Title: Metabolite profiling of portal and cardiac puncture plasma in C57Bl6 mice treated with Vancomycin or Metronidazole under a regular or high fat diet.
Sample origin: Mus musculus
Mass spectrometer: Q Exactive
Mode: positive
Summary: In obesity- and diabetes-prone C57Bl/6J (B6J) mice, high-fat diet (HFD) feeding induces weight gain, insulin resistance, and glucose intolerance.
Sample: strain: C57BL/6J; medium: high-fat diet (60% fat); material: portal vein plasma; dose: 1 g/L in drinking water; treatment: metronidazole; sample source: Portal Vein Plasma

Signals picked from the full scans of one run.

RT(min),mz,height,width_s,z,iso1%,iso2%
6.66,782.562,1.9e8,3,1,49,-
6.66,86.950,6.8e6,2,-,-,-
6.66,86.949,5.2e6,3,-,-,-
6.66,87.061,3.4e6,2,-,-,-
6.66,86.948,4.7e6,1,-,-,-
6.66,780.546,4.3e6,3,1,54,-
6.67,768.582,4.2e6,3,1,54,15
6.67,784.575,5.3e7,4,-,-,-
6.69,785.580,2.4e7,4,-,-,-
6.70,786.592,2.2e8,3,1,49,18
6.70,87.396,6.1e6,3,-,-,-
6.70,87.398,8.2e6,3,-,-,-
6.70,79.021,5.8e6,2,-,-,-
6.70,87.509,3.9e6,3,-,-,-
6.71,84.282,4.1e6,1,-,-,-
6.72,772.577,4.8e6,4,1,45,28
6.72,84.283,8.4e6,1,-,-,-
6.72,756.546,6.9e6,6,1,47,-
6.75,758.562,2.9e8,5,1,47,-
6.75,84.283,1.1e7,4,-,-,-
6.75,84.282,8.0e6,4,-,-,-
6.75,84.395,4.9e6,5,-,-,-
6.75,84.393,3.7e6,5,-,-,-
6.78,732.547,8.0e6,3,1,48,-
6.78,762.587,9.3e6,6,1,37,9
6.78,74.096,6.9e6,2,-,-,-
6.78,746.599,4.4e6,4,1,47,12
6.79,734.563,2.9e7,3,1,45,11
6.79,79.021,7.4e6,6,-,-,-
6.79,158.091,3.1e6,3,1,7,-
6.81,174.135,4.0e6,1,-,-,-
6.84,166.085,8.0e7,3,1,10,-
6.84,120.080,1.7e7,3,1,9,-
6.85,173.129,3.4e6,2,-,-,-
6.86,74.096,1.2e7,5,-,-,-
6.86,128.130,5.2e6,2,1,9,-
6.86,174.135,3.7e7,3,1,9,-
6.86,79.021,8.0e6,4,1,3,5
6.88,74.096,1.3e7,1,1,5,-
6.89,74.096,1.4e7,2,1,5,-
6.94,172.151,1.5e7,1,-,-,-
6.94,74.096,1.5e7,5,-,-,-
6.96,165.054,5.1e6,3,1,11,-
6.96,136.075,3.2e6,3,1,9,-
6.97,182.080,3.3e7,4,1,10,-
6.97,171.148,4.5e8,4,1,10,-
6.97,193.130,1.0e8,5,1,10,-
6.97,363.270,2.4e7,5,-,-,-
6.97,341.288,4.2e6,3,1,22,12
6.98,172.145,3.2e6,4,1,7,-
6.98,72.080,3.2e6,3,1,6,-
6.99,364.274,4.1e6,5,-,-,-
7.00,79.021,7.5e6,5,-,-,-
7.02,74.096,1.6e7,1,-,-,-
7.03,74.096,1.5e7,2,-,-,-
7.05,86.096,3.3e6,1,-,-,-
7.06,86.096,8.7e6,1,-,-,-
7.07,74.096,1.6e7,3,-,-,-
7.09,79.021,6.7e6,4,-,-,-
7.09,176.065,4.2e6,3,1,7,-
7.09,132.101,9.6e7,4,1,7,-
7.09,86.096,1.7e7,3,1,0,-
7.11,74.096,1.9e7,2,1,0,-
7.12,74.096,2.3e7,1,1,0,-
7.13,74.096,2.4e7,2,1,0,-
7.15,79.021,6.0e6,3,-,-,-
7.15,79.021,5.4e6,1,-,-,-
7.16,74.096,2.0e7,3,1,5,-
7.17,785.646,6.8e6,5,1,49,-
7.17,133.031,4.8e6,2,1,5,5
7.17,150.057,3.1e7,4,1,5,5
7.19,132.101,2.8e7,1,-,-,-
7.19,284.242,4.2e6,3,1,15,1
7.19,148.042,3.2e6,5,-,-,-
7.20,74.096,1.3e7,1,-,-,-
7.20,787.661,5.4e6,6,1,48,13
7.20,171.148,3.0e6,7,-,-,-
7.20,79.021,5.9e6,3,-,-,-
7.22,133.104,4.1e6,1,1,3,-
7.22,132.101,6.1e7,3,1,7,-
7.22,86.096,1.2e7,3,1,6,-
7.23,176.065,3.3e6,3,-,-,-
7.24,731.600,3.6e6,4,1,44,12
7.24,79.021,5.8e6,2,-,-,-
7.27,74.096,1.3e7,2,1,4,-
7.27,79.021,5.5e6,1,-,-,-
7.30,79.021,5.6e6,19,-,-,-
7.30,703.568,3.0e7,4,1,43,11
7.31,74.096,1.2e7,2,1,0,-
7.31,701.553,5.5e6,4,1,41,-
7.34,74.096,1.3e7,3,1,5,-
7.34,90.976,6.6e6,1,-,-,-
7.36,725.550,4.1e6,6,1,43,-
7.36,158.963,4.6e7,1,-,-,-
7.39,362.923,4.5e7,6,-,-,-
7.39,430.911,4.3e7,7,-,-,-
7.39,498.898,2.4e7,6,1,8,-
7.39,702.857,1.2e7,6,1,10,-
7.39,294.936,2.4e7,7,-,-,-
7.39,566.884,1.6e7,6,1,9,4
